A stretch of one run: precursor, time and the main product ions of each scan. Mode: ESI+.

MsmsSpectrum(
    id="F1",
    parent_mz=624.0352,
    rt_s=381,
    peak_list={393.9723: 34, 475.9939: 40, 477.9900: 46, 540.0064: 117, 558.0176: 51, 622.0317: 999}
)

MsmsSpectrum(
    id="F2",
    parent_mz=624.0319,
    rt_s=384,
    peak_list={393.9694: 32, 455.9857: 37, 477.9874: 56, 540.0052: 128, 558.0159: 52, 622.0292: 999}
)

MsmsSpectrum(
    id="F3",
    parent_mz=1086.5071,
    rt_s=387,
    peak_list={110.0721: 369, 120.0804: 740, 129.0677: 189, 129.1016: 999, 130.0667: 281, 131.0677: 172, 136.0737: 569, 143.0800: 183, 159.0902: 695, 160.0966: 198, 163.0550: 179, 171.1108: 175, 183.1459: 235, 185.0904: 208, 189.0845: 168, 201.1234: 190, 217.1152: 169, 226.1173: 310, 228.1689: 235, 239.1123: 194, 240.1333: 169, 357.1731: 238}
)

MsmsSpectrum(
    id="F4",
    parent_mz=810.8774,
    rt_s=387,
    peak_list={110.0692: 675, 120.0783: 525, 129.1000: 999, 130.0629: 456, 132.0789: 157, 136.0732: 665, 143.1164: 110, 159.0880: 666, 171.1092: 135, 173.1249: 128, 183.1447: 257, 185.0884: 118, 199.1042: 127, 201.1181: 142, 211.1391: 135, 215.1347: 125, 227.0986: 115, 242.1824: 156, 267.1024: 192, 270.1025: 132, 298.1697: 110, 396.2626: 149}
)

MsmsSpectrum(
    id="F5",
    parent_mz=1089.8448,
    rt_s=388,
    peak_list={101.0688: 164, 102.0528: 188, 110.0692: 550, 120.0800: 273, 129.0996: 999, 130.0620: 468, 136.0733: 734, 150.0544: 228, 157.1291: 182, 159.0883: 737, 171.1089: 255, 183.1455: 238, 198.1199: 189, 200.1356: 171, 201.1170: 372, 226.1139: 626, 242.1111: 188, 242.1439: 161, 243.1286: 170, 244.1255: 163, 453.2168: 181, 553.3009: 230}
)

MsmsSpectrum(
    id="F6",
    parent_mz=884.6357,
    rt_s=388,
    peak_list={110.0695: 704, 119.0473: 176, 120.0792: 365, 129.0998: 958, 130.0626: 451, 132.0775: 132, 136.0726: 999, 155.0792: 127, 159.0887: 700, 173.1241: 167, 183.1454: 396, 201.1194: 195, 209.0890: 129, 211.1393: 233, 223.1039: 135, 227.1002: 182, 242.1084: 155, 244.1245: 132, 249.0941: 130, 267.1036: 220, 298.1710: 195, 509.3452: 142}
)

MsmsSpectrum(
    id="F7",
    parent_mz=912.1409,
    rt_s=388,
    peak_list={110.0693: 699, 120.0790: 510, 129.1001: 987, 130.0630: 424, 130.1015: 125, 131.0638: 125, 136.0730: 999, 159.0887: 662, 171.1088: 163, 183.1452: 275, 185.0899: 150, 187.1032: 127, 199.1044: 183, 201.1191: 157, 211.1409: 164, 213.0840: 140, 227.0965: 210, 242.1091: 187, 242.1827: 140, 267.1039: 173, 288.1282: 128, 404.1596: 139}
)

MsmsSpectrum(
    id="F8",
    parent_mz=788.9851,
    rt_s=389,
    peak_list={110.0700: 800, 119.0470: 149, 120.0788: 534, 129.1001: 999, 130.0627: 424, 136.0732: 917, 155.0794: 131, 159.0884: 671, 171.1098: 169, 173.1247: 145, 183.1463: 242, 199.1042: 173, 215.1361: 136, 227.0985: 165, 239.1092: 154, 240.1295: 136, 244.1237: 151, 267.1023: 211, 298.1695: 128, 396.2644: 175, 404.1604: 143, 537.3412: 130}
)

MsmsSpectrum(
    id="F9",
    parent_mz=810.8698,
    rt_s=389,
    peak_list={110.0701: 730, 120.0784: 653, 129.0998: 908, 130.0626: 342, 136.0734: 999, 137.0761: 165, 143.1157: 155, 155.0794: 169, 159.0879: 764, 171.1091: 185, 173.1250: 154, 183.1457: 338, 199.1033: 171, 201.1186: 220, 211.1404: 183, 212.1380: 164, 223.1014: 186, 227.0977: 182, 242.1089: 148, 242.1814: 180, 267.1060: 195, 298.1704: 208}
)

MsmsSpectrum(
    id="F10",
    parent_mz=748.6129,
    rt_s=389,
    peak_list={102.0538: 142, 110.0695: 707, 120.0787: 589, 129.0997: 999, 130.0629: 420, 136.0730: 761, 155.0776: 128, 159.0880: 605, 171.1108: 176, 183.1453: 284, 185.1610: 137, 211.1382: 215, 223.1033: 141, 227.0990: 170, 239.1072: 138, 240.1304: 121, 242.1816: 124, 244.1247: 154, 267.1055: 171, 280.1574: 211, 296.1430: 128, 396.2657: 144}
)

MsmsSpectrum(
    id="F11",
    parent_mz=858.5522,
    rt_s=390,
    peak_list={110.0691: 681, 120.0778: 679, 129.1000: 940, 130.0626: 505, 136.0726: 999, 159.0890: 706, 160.0919: 152, 173.1232: 154, 183.1452: 205, 199.1053: 226, 201.1183: 178, 213.0835: 166, 226.1140: 136, 227.0983: 267, 229.1125: 144, 239.1104: 134, 242.1810: 171, 267.1037: 245, 270.1031: 174, 298.1683: 150, 337.1820: 143, 537.3405: 248}
)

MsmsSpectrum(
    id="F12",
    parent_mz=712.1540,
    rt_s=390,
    peak_list={110.0694: 804, 120.0787: 427, 129.1002: 949, 130.0625: 362, 132.0780: 178, 136.0728: 999, 155.0791: 183, 159.0890: 662, 171.1091: 158, 173.1259: 152, 183.1461: 387, 186.1201: 127, 211.1403: 160, 213.0831: 130, 227.0950: 193, 231.1175: 126, 244.1253: 165, 249.0945: 130, 251.0954: 136, 267.1042: 184, 280.1557: 150, 298.1718: 138}
)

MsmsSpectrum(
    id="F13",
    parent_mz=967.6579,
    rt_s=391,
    peak_list={110.0730: 210, 120.0820: 669, 129.1048: 999, 130.1065: 112, 136.0774: 265, 159.0915: 224, 187.1092: 299, 201.1237: 136, 215.1048: 283, 215.1389: 137, 216.1009: 141, 226.1202: 126, 228.1728: 207, 231.0642: 129, 231.1710: 187, 233.1665: 195, 243.1396: 137, 244.0962: 192, 261.1591: 110, 347.1048: 136, 356.2325: 118, 462.1324: 151}
)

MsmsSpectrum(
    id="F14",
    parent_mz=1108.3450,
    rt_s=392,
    peak_list={110.0722: 373, 115.0909: 166, 120.0826: 999, 129.1034: 774, 136.0772: 715, 143.1180: 291, 167.0797: 223, 189.1247: 245, 191.1198: 243, 203.1054: 168, 226.1215: 297, 226.1565: 185, 284.1289: 449, 397.2122: 175, 631.8311: 187, 649.5947: 172, 649.8539: 178, 656.3479: 166, 656.5975: 243, 656.8568: 224, 713.6394: 176, 912.4951: 175}
)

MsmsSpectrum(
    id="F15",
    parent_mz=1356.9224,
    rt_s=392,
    peak_list={110.0726: 340, 120.0820: 999, 129.1034: 618, 136.0772: 741, 141.1030: 228, 185.0927: 250, 189.1249: 550, 201.1270: 320, 219.1145: 320, 226.1563: 250, 284.1270: 775, 397.2105: 213, 656.6005: 256, 684.8699: 356, 685.1191: 310, 731.4070: 266, 912.4936: 247, 912.8231: 308, 913.1572: 290, 973.8658: 230, 974.2040: 233, 974.5378: 220}
)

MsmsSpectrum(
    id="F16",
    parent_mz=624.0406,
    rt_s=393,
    peak_list={393.9743: 33, 455.9915: 32, 477.9942: 48, 540.0113: 130, 558.0221: 41, 622.0369: 999}
)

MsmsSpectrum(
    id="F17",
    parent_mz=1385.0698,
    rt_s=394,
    peak_list={103.0514: 210, 110.0713: 241, 120.0783: 871, 129.1005: 999, 132.0994: 368, 136.0744: 763, 143.1145: 261, 189.1190: 206, 191.1136: 280, 225.0950: 194, 226.1158: 333, 226.1514: 209, 249.1584: 250, 284.1195: 865, 656.3309: 249, 684.8516: 250, 685.1003: 258, 685.3483: 209, 730.8756: 347, 912.4666: 274, 912.7984: 270, 913.1326: 209}
)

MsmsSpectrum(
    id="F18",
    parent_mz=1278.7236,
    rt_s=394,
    peak_list={110.0693: 242, 120.0792: 999, 129.1003: 782, 132.1006: 242, 136.0739: 734, 143.1153: 235, 171.1105: 297, 189.1205: 477, 191.1160: 259, 219.1091: 269, 226.1146: 222, 226.1517: 262, 284.1200: 749, 369.2037: 210, 397.2018: 238, 656.3341: 220, 684.6025: 227, 685.1119: 252, 713.3826: 250, 730.8782: 216, 731.1312: 339, 912.8013: 374}
)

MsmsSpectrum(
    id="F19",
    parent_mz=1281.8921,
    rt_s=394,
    peak_list={102.0532: 227, 110.0698: 248, 120.0788: 859, 129.1003: 999, 132.0983: 267, 136.0733: 984, 143.1160: 350, 157.1306: 248, 185.0892: 245, 189.1201: 577, 201.1185: 241, 226.1151: 237, 226.1504: 254, 284.1194: 877, 285.1225: 209, 369.2062: 278, 656.3268: 217, 656.5833: 235, 684.6020: 219, 730.8818: 258, 875.1082: 221, 912.8024: 233}
)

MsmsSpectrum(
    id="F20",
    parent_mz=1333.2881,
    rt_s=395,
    peak_list={110.0696: 451, 120.0787: 922, 129.1000: 865, 132.0996: 339, 136.0725: 805, 143.1165: 234, 185.1260: 290, 189.1210: 333, 191.1138: 335, 200.0997: 226, 201.1222: 217, 226.1127: 257, 249.1541: 216, 284.1197: 999, 284.1931: 216, 285.1235: 244, 369.2060: 271, 656.5754: 274, 684.5956: 225, 684.8478: 250, 731.1268: 316, 912.7986: 421}
)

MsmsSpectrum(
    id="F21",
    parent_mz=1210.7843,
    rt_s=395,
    peak_list={102.0541: 165, 103.0519: 188, 104.0525: 156, 110.0696: 324, 120.0790: 999, 129.0645: 155, 129.1001: 723, 132.0996: 205, 136.0728: 490, 189.1202: 414, 191.1159: 214, 201.1216: 249, 226.1162: 229, 226.1508: 193, 240.0976: 165, 249.1187: 155, 284.1201: 653, 631.8082: 173, 649.5814: 155, 656.5846: 181, 656.8329: 177, 684.6038: 232}
)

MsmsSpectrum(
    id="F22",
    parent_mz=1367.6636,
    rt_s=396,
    peak_list={120.0788: 999, 129.1016: 726, 132.0986: 322, 136.0733: 501, 141.0990: 248, 143.1162: 303, 189.1204: 669, 191.1173: 249, 200.1013: 331, 219.1061: 275, 226.1167: 366, 226.1515: 226, 249.1563: 217, 284.1188: 608, 397.2064: 231, 649.5803: 279, 656.5776: 246, 684.6006: 258, 684.8531: 216, 685.1058: 288, 685.3472: 227, 913.1454: 252}
)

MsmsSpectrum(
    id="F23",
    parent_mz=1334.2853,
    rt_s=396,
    peak_list={110.0703: 238, 120.0788: 999, 129.1002: 567, 132.1003: 311, 136.0734: 879, 143.1148: 298, 189.1210: 547, 191.1148: 281, 201.1188: 496, 226.1495: 303, 240.0940: 215, 244.0921: 211, 277.1515: 250, 284.1208: 869, 656.5829: 210, 684.6053: 282, 684.8516: 254, 685.3509: 252, 713.1174: 281, 875.1038: 242, 912.8016: 317, 913.1392: 400}
)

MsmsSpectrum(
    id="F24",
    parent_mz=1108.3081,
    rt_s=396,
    peak_list={103.0523: 206, 110.0708: 199, 120.0786: 905, 121.0841: 241, 129.1007: 999, 131.0791: 174, 132.0993: 210, 136.0733: 430, 143.1140: 201, 185.1238: 191, 189.1197: 311, 203.0977: 168, 211.1410: 153, 219.1092: 187, 226.1505: 340, 231.0933: 200, 284.1189: 320, 302.1976: 173, 325.1854: 164, 397.2060: 219, 656.8303: 152, 684.8548: 233}
)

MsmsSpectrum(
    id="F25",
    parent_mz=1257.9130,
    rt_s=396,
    peak_list={110.0692: 362, 120.0787: 963, 129.1002: 999, 132.1010: 226, 136.0739: 743, 143.1155: 229, 169.0930: 230, 185.0886: 224, 189.1210: 630, 191.1165: 260, 200.1009: 296, 201.1201: 220, 226.1145: 215, 226.1503: 338, 284.1185: 609, 369.2062: 215, 656.3290: 321, 656.5793: 350, 677.8517: 252, 685.1049: 283, 685.3607: 229, 974.5104: 246}
)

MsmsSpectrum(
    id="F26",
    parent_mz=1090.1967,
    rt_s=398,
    peak_list={101.0721: 201, 110.0703: 407, 120.0800: 999, 121.0865: 192, 129.1017: 800, 136.0748: 441, 159.0909: 296, 167.0837: 204, 171.1096: 231, 183.1486: 195, 185.1230: 194, 187.0689: 210, 189.1220: 215, 198.1204: 230, 212.1360: 275, 216.0965: 267, 219.1083: 335, 284.1231: 269, 285.1284: 241, 656.5840: 217, 656.8408: 261, 974.1979: 201}
)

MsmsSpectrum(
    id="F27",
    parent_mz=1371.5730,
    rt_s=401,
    peak_list={110.0722: 275, 120.0820: 999, 129.1070: 704, 132.1047: 326, 136.0780: 666, 137.0816: 254, 143.1198: 218, 159.0927: 252, 183.1535: 220, 185.1320: 219, 185.1662: 237, 189.1269: 386, 191.1207: 248, 200.1089: 235, 219.1169: 243, 249.1655: 217, 284.1281: 750, 656.6039: 226, 684.8801: 220, 731.1497: 208, 913.1570: 255, 974.2013: 252}
)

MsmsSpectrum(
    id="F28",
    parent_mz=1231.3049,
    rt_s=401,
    peak_list={103.0558: 208, 110.0736: 407, 120.0827: 897, 129.1047: 999, 132.1046: 229, 136.0774: 686, 143.1189: 417, 169.0988: 218, 185.0940: 316, 189.1258: 417, 201.1269: 357, 219.1153: 240, 226.1242: 319, 231.0995: 289, 284.1277: 677, 656.3467: 304, 656.6094: 218, 657.1199: 227, 677.8813: 237, 684.8703: 255, 730.8981: 232, 731.1584: 336}
)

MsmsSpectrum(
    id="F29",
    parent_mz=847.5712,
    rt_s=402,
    peak_list={110.0757: 783, 120.0856: 764, 129.1067: 999, 130.0689: 290, 136.0796: 484, 141.1064: 227, 157.1008: 261, 159.0953: 713, 169.1024: 321, 173.1337: 244, 185.0994: 309, 187.0779: 308, 187.1476: 210, 198.0914: 196, 201.1293: 212, 209.1094: 254, 212.1096: 193, 217.1437: 196, 228.1409: 201, 240.1413: 218, 298.1527: 263, 654.3882: 193}
)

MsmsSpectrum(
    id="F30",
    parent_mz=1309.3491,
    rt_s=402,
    peak_list={103.0585: 312, 110.0765: 393, 120.0846: 811, 129.1064: 932, 132.1090: 287, 136.0805: 725, 141.1073: 302, 143.1230: 313, 157.1393: 254, 189.1314: 586, 200.1088: 309, 201.1301: 285, 203.1105: 286, 211.1522: 286, 219.1206: 397, 231.1067: 267, 266.1654: 279, 284.1322: 999, 628.7589: 306, 656.6100: 284, 684.8857: 289, 685.1395: 256}
)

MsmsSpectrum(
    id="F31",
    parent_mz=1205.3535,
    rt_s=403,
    peak_list={103.0591: 237, 110.0745: 216, 120.0851: 928, 129.1065: 999, 132.1067: 280, 136.0803: 720, 141.1071: 362, 152.0601: 244, 183.1548: 436, 189.1304: 529, 191.1237: 271, 201.1307: 274, 211.1535: 225, 219.1196: 304, 226.1276: 275, 226.1609: 274, 249.1355: 235, 284.1330: 469, 324.1421: 220, 656.8568: 271, 684.8923: 320, 685.1292: 491}
)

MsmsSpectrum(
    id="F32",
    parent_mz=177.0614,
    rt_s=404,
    peak_list={93.0367: 74, 121.0336: 408, 122.0357: 49, 149.0291: 999, 150.0316: 155}
)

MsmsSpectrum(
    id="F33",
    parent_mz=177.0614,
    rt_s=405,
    peak_list={93.0376: 40, 121.0338: 312, 122.0360: 50, 149.0292: 999, 150.0322: 137}
)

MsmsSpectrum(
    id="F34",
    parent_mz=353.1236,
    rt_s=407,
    peak_list={93.9916: 46, 112.0014: 87, 121.0080: 91, 130.0147: 102, 139.0169: 94, 149.0273: 255, 168.0007: 155, 177.0068: 155, 185.1012: 46, 186.0111: 449, 187.0145: 68, 195.0183: 999, 196.0209: 105, 204.0235: 450, 205.0356: 57, 207.0390: 99, 209.0348: 61, 214.0426: 84, 223.0007: 60, 223.0497: 104, 225.0517: 72, 233.0190: 55}
)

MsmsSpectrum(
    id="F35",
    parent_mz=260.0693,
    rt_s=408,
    peak_list={63.0203: 125, 93.9906: 150, 104.0014: 125, 105.0367: 121, 112.0020: 159, 121.0088: 132, 129.9929: 142, 130.0128: 184, 133.9843: 224, 149.0273: 696, 168.0032: 299, 181.0157: 134, 183.0263: 134, 186.0116: 420, 187.0090: 134, 195.0185: 999, 204.0243: 483, 207.0334: 123, 222.9941: 127, 223.0516: 228, 225.0471: 125, 249.8824: 130}
)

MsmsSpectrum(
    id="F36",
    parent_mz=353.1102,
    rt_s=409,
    peak_list={117.0055: 88, 130.0090: 152, 139.0151: 136, 149.0224: 365, 160.9897: 84, 167.9946: 142, 176.9985: 170, 177.0581: 93, 181.0094: 86, 185.9132: 89, 186.0040: 256, 188.0033: 137, 195.0105: 999, 204.0167: 212, 204.9796: 111, 205.0352: 89, 207.0310: 86, 209.0307: 108, 211.0199: 81, 217.0073: 86, 229.0317: 145, 251.0168: 82}
)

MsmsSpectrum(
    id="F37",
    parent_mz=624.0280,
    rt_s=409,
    peak_list={393.9657: 31, 475.9890: 33, 477.9843: 48, 539.9999: 126, 558.0087: 43, 622.0237: 999}
)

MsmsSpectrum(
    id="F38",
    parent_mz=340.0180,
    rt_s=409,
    peak_list={116.9582: 61, 121.0274: 102, 144.9567: 64, 149.0217: 999, 149.0587: 90, 150.0256: 108, 151.9876: 60, 161.9861: 79, 165.9670: 59, 173.0422: 63, 177.9665: 69, 181.9584: 62, 186.0054: 63, 189.0173: 65, 207.0352: 71, 225.0422: 63, 233.0156: 91, 238.0013: 65, 238.9959: 67, 266.9626: 112, 266.9951: 61, 320.0508: 68}
)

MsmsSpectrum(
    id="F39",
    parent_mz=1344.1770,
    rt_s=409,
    peak_list={110.0689: 295, 115.0868: 321, 120.0795: 999, 129.1002: 699, 136.0748: 637, 185.0905: 230, 189.1190: 361, 191.1138: 266, 211.1404: 250, 219.1094: 438, 226.1175: 259, 226.1520: 263, 248.0745: 243, 284.1197: 690, 347.1671: 334, 397.2047: 263, 631.8129: 265, 656.3233: 239, 656.5793: 361, 875.4426: 232, 913.1297: 300, 913.4705: 298}
)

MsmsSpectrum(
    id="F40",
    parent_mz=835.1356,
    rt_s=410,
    peak_list={110.0686: 796, 120.0784: 546, 129.0999: 999, 136.0728: 407, 159.0867: 279, 169.1307: 148, 171.1090: 207, 173.1262: 170, 181.0995: 152, 185.0879: 187, 185.1606: 263, 186.1230: 148, 195.0831: 164, 201.1185: 234, 209.0977: 164, 212.0990: 168, 213.1566: 156, 237.1281: 275, 240.1284: 174, 254.1424: 117, 284.1200: 266, 298.1342: 190}
)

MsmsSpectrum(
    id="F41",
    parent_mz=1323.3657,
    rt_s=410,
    peak_list={104.0519: 180, 110.0699: 455, 120.0773: 999, 129.0999: 502, 132.0975: 192, 136.0721: 884, 143.1141: 247, 185.0859: 241, 189.1210: 308, 200.0973: 304, 201.1215: 190, 204.0815: 241, 212.0983: 210, 226.1130: 217, 266.1507: 197, 284.1167: 655, 324.1206: 203, 366.1249: 236, 657.0806: 264, 684.6105: 214, 731.1273: 229, 912.7920: 253}
)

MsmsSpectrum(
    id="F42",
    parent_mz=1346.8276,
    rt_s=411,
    peak_list={110.0680: 205, 120.0791: 999, 129.1005: 571, 136.0709: 887, 138.0503: 180, 143.1139: 182, 152.0527: 205, 169.0922: 199, 189.1178: 329, 191.1140: 215, 201.1179: 295, 212.0970: 208, 226.1570: 217, 231.0919: 186, 284.1172: 724, 366.1346: 184, 628.7252: 182, 656.3301: 345, 684.6009: 235, 685.0941: 244, 731.1186: 180, 875.4280: 243}
)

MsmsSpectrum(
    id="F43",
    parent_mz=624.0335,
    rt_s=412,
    peak_list={455.9871: 30, 475.9912: 34, 477.9888: 47, 540.0052: 141, 558.0139: 49, 622.0296: 999}
)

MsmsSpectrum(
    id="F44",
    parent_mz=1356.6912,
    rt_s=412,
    peak_list={110.0710: 307, 120.0809: 999, 121.0823: 386, 129.1010: 574, 132.0997: 396, 136.0755: 798, 169.0987: 226, 189.1215: 294, 204.0854: 271, 211.1454: 232, 219.1118: 233, 226.1554: 423, 245.0757: 225, 249.1213: 423, 264.1323: 239, 284.1219: 739, 369.2094: 262, 631.8243: 238, 684.8628: 278, 685.1044: 254, 730.6346: 244, 730.8956: 310}
)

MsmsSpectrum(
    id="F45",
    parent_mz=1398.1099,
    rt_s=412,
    peak_list={91.0524: 369, 120.0802: 999, 129.1016: 971, 132.1017: 483, 136.0752: 686, 143.1171: 418, 157.1353: 358, 171.1139: 500, 189.1232: 494, 191.1209: 428, 200.0985: 545, 201.1248: 400, 226.1539: 356, 284.1242: 660, 655.3289: 383, 684.5989: 381, 685.1157: 426, 713.1339: 394, 731.1468: 509, 731.3901: 330, 875.7906: 362, 973.8580: 334}
)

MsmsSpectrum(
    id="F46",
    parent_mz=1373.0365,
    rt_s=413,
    peak_list={120.0810: 999, 129.1003: 606, 136.0749: 918, 137.0765: 319, 138.0518: 284, 143.1203: 353, 171.1126: 411, 183.1481: 490, 185.0928: 333, 185.1279: 317, 189.1252: 271, 204.0837: 302, 219.1114: 407, 226.1173: 290, 249.1557: 405, 284.1230: 946, 585.3115: 333, 649.3526: 322, 684.8555: 505, 685.3572: 395, 694.3832: 277, 875.1216: 411}
)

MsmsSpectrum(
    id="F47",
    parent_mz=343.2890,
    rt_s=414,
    peak_list={109.0981: 37, 183.1706: 120, 240.2277: 999, 241.2308: 177}
)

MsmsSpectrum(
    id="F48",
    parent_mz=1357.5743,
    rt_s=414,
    peak_list={110.0706: 180, 120.0788: 999, 129.0632: 175, 129.0987: 503, 132.0983: 372, 136.0735: 412, 137.0788: 178, 143.1149: 260, 167.0792: 209, 169.0923: 192, 189.1195: 343, 191.1142: 177, 213.1569: 217, 217.1273: 224, 244.0872: 215, 266.1564: 251, 284.1212: 488, 656.3269: 201, 657.0819: 183, 685.3513: 245, 730.6390: 180, 767.6329: 207}
)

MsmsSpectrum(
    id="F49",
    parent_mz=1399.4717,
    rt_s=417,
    peak_list={120.0820: 385, 129.1040: 428, 136.0775: 551, 187.0736: 274, 201.1243: 230, 204.0851: 236, 216.0971: 345, 231.0996: 296, 244.0934: 999, 246.1085: 468, 284.1274: 335, 319.1938: 233, 343.1602: 227, 357.1415: 912, 357.1768: 470, 358.1776: 263, 460.2222: 221, 470.2264: 511, 553.2685: 356, 571.2733: 409, 572.2748: 225, 685.3718: 265}
)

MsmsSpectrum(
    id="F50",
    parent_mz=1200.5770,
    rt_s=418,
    peak_list={102.0566: 130, 120.0819: 413, 129.1029: 186, 136.0759: 196, 187.0708: 133, 199.1087: 126, 201.0869: 136, 216.0983: 141, 227.0692: 120, 227.1039: 150, 229.0833: 361, 235.1099: 159, 242.1501: 128, 244.0941: 999, 245.0969: 149, 246.1095: 332, 319.1997: 152, 357.1416: 634, 357.1766: 276, 470.2253: 372, 571.2737: 156, 581.2800: 133}
)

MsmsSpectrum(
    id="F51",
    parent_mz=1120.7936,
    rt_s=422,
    peak_list={101.0722: 189, 114.0556: 214, 120.0819: 518, 129.1045: 494, 133.0612: 189, 136.0775: 378, 185.0550: 181, 187.1473: 208, 199.1109: 184, 216.0999: 265, 226.0822: 373, 227.1048: 389, 229.0841: 443, 235.1144: 243, 244.0953: 999, 246.1121: 266, 278.1185: 209, 310.1420: 206, 319.2010: 190, 357.1441: 741, 357.1778: 411, 470.2299: 334}
)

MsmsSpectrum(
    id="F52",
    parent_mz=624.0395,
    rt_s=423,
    peak_list={393.9756: 31, 477.9956: 43, 540.0118: 117, 558.0228: 45, 622.0381: 999}
)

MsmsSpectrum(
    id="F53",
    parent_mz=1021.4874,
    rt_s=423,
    peak_list={101.0735: 193, 115.0912: 192, 120.0815: 442, 129.1038: 999, 136.0771: 325, 155.0795: 356, 159.0936: 593, 185.1655: 260, 186.0889: 201, 187.1473: 192, 197.1301: 215, 212.1087: 177, 213.0883: 335, 213.1640: 204, 228.1384: 179, 235.1102: 218, 296.1628: 190, 355.2375: 222, 894.4925: 220, 894.5021: 220, 895.0005: 304, 897.8371: 191}
)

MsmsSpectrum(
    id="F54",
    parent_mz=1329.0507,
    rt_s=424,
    peak_list={120.0809: 490, 129.1038: 999, 136.0770: 347, 159.0936: 524, 168.0671: 388, 187.1421: 344, 189.1274: 412, 200.1419: 453, 201.1237: 524, 213.0919: 335, 226.1171: 364, 254.1605: 330, 258.1126: 342, 284.1271: 715, 341.2252: 347, 649.8586: 320, 656.6028: 371, 684.8795: 359, 685.1086: 482, 890.2411: 500, 912.4835: 393, 974.1923: 388}
)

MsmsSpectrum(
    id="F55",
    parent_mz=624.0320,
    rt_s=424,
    peak_list={393.9689: 38, 475.9933: 33, 477.9886: 48, 540.0052: 123, 558.0166: 47, 622.0298: 999}
)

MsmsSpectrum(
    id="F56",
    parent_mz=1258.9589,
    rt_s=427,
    peak_list={104.0564: 268, 110.0706: 207, 120.0794: 762, 129.1016: 999, 136.0774: 636, 144.0726: 205, 156.0843: 199, 159.0912: 204, 169.1007: 253, 183.1462: 191, 185.0898: 281, 187.0733: 265, 200.1067: 279, 201.1191: 312, 219.1144: 291, 278.1154: 223, 284.1227: 613, 324.1300: 317, 343.2007: 217, 657.0773: 205, 730.8953: 266, 1257.0275: 197}
)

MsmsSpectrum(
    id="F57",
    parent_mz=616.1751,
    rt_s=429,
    peak_list={112.0544: 31, 112.9927: 32, 123.0097: 32, 129.1074: 41, 136.0618: 49, 143.0830: 39, 152.0551: 33, 246.3024: 37, 325.0589: 31, 400.7754: 37, 498.1513: 41, 499.1565: 45, 512.6233: 36, 513.7037: 31, 515.0295: 34, 529.8638: 32, 555.1752: 49, 557.1620: 402, 558.1619: 215, 559.1698: 43, 614.1827: 96, 616.1752: 999}
)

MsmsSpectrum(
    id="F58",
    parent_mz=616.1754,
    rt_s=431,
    peak_list={129.0998: 18, 425.7950: 11, 485.1387: 13, 492.8928: 11, 498.1518: 54, 499.1526: 22, 528.1128: 12, 544.1537: 11, 555.1653: 35, 556.1639: 20, 557.1625: 364, 557.2696: 20, 558.1637: 124, 559.1693: 38, 578.9258: 11, 598.1591: 13, 614.1795: 97, 616.1747: 999}
)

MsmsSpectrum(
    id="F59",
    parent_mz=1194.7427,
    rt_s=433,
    peak_list={120.0793: 843, 129.1020: 999, 136.0756: 922, 183.1468: 325, 189.1199: 322, 213.0864: 396, 226.1571: 619, 229.1230: 380, 231.0978: 386, 231.1193: 380, 238.1175: 389, 257.1541: 378, 261.1270: 360, 284.1229: 452, 293.1037: 314, 356.1507: 336, 412.2167: 336, 641.6487: 309, 660.3429: 367, 677.6124: 317, 713.1334: 341, 818.0753: 314}
)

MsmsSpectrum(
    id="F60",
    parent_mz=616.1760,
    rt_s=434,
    peak_list={498.1510: 45, 499.1506: 14, 555.1650: 36, 556.1636: 13, 557.1631: 385, 558.1650: 160, 559.1696: 34, 614.1812: 68, 616.1763: 999}
)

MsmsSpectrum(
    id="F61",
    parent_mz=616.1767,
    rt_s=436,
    peak_list={498.1490: 33, 555.1660: 29, 556.1681: 17, 557.1634: 446, 558.1656: 150, 559.1682: 35, 614.1785: 83, 616.1770: 999}
)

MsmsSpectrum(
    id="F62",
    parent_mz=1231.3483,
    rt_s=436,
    peak_list={103.0558: 106, 110.0720: 109, 120.0800: 155, 129.1016: 134, 136.0751: 137, 185.1274: 100, 195.0745: 96, 219.1151: 71, 226.1152: 82, 324.1316: 77, 524.2874: 67, 571.1785: 189, 572.1818: 205, 597.1580: 78, 613.1656: 97, 614.1840: 80, 615.1669: 999, 616.1733: 542, 617.1747: 234, 968.4901: 71, 1229.3594: 89, 1231.3567: 242}
)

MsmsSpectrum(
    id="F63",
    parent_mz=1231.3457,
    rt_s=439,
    peak_list={110.0713: 36, 120.0808: 53, 129.1022: 55, 136.0742: 55, 183.1475: 35, 498.1447: 79, 557.1548: 53, 571.1781: 272, 572.1836: 124, 579.1472: 36, 597.1624: 73, 598.1544: 35, 613.1755: 107, 614.1768: 59, 615.1683: 999, 616.1713: 610, 616.2507: 38, 617.1782: 232, 618.1791: 60, 656.8370: 32, 1229.3495: 43, 1231.3455: 263}
)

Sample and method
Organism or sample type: Homo sapiens
MS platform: maXis
Study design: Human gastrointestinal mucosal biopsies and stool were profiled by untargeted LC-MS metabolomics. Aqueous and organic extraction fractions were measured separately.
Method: aqueous extract, maXis
Material: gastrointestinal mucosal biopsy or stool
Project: Human dataset
Tags: Human, Gastrointestinal tract
